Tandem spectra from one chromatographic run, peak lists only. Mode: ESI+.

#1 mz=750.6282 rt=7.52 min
strong (>30%): 750.6278
medium (5-30%): 184.0754
weak (<5%): 185.0725 707.5173 369.3501 626.5742 715.5780 589.5231 390.2857 186.0813 467.2808 364.2513 589.4939 186.0884

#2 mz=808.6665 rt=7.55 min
strong (>30%): 790.6523 808.6568 628.6018
medium (5-30%): 262.2531 610.5854 749.5168 264.2699 646.6131 625.5131
weak (<5%): 184.0729 612.6072

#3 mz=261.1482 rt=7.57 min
strong (>30%): 98.9760 140.0031 141.0411 99.9790 160.0373
medium (5-30%): 159.0348 141.0011 140.9650 201.0571 201.0667 201.0269 159.0002 83.0017 143.0592

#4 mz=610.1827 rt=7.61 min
strong (>30%): 610.1830 355.0700
medium (5-30%): 281.0515 221.0844 266.9992 575.5030 400.9845 415.0350 313.2726 337.2730
weak (<5%): 489.0509 577.1249 147.0654 326.9659

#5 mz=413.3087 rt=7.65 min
strong (>30%): 413.3109
medium (5-30%): 404.3028 162.9445 301.1374 264.2650 222.0189
weak (<5%): 264.2726 71.0746 118.9281 86.1071

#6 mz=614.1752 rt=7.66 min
strong (>30%): 614.1784
medium (5-30%): 357.0681 359.0642 358.0699
weak (<5%): 355.0692 356.0698 223.0819 268.9966 283.0482 403.9705 221.0846 284.0622 282.0483 267.9993

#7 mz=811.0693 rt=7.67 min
strong (>30%): 751.5795 627.5900
medium (5-30%): 752.5908 750.5711 626.5960 626.5753
weak (<5%): 750.5497 628.5991

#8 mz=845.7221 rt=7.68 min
strong (>30%): 787.6648
medium (5-30%): 845.7145 184.0720
weak (<5%): 666.6368 828.6879

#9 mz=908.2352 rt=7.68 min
strong (>30%): 850.6719 908.2264
medium (5-30%): 184.0729 355.0707
weak (<5%): 371.1053 341.0067 445.1179

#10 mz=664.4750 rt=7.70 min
strong (>30%): 608.3909 552.3323 496.2717
medium (5-30%): 495.2642 551.3259 607.3885 439.2094 440.2002
weak (<5%): 383.1407 384.1467 440.2233

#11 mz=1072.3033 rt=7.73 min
strong (>30%): 1072.3085
medium (5-30%): 355.0701 371.1011 1037.2617 445.1184 429.0906 341.0176
weak (<5%): 503.1062 281.0516 519.1406 577.1254 266.9983 1021.2424 221.0848

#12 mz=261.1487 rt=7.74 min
strong (>30%): 201.0641 98.9776 141.0074 159.0342
medium (5-30%): 139.9950 99.9817 261.1466 159.0011 160.0368 141.0489 178.0678 141.0372 54.9887 160.0005

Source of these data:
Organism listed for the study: Homo sapiens
Study: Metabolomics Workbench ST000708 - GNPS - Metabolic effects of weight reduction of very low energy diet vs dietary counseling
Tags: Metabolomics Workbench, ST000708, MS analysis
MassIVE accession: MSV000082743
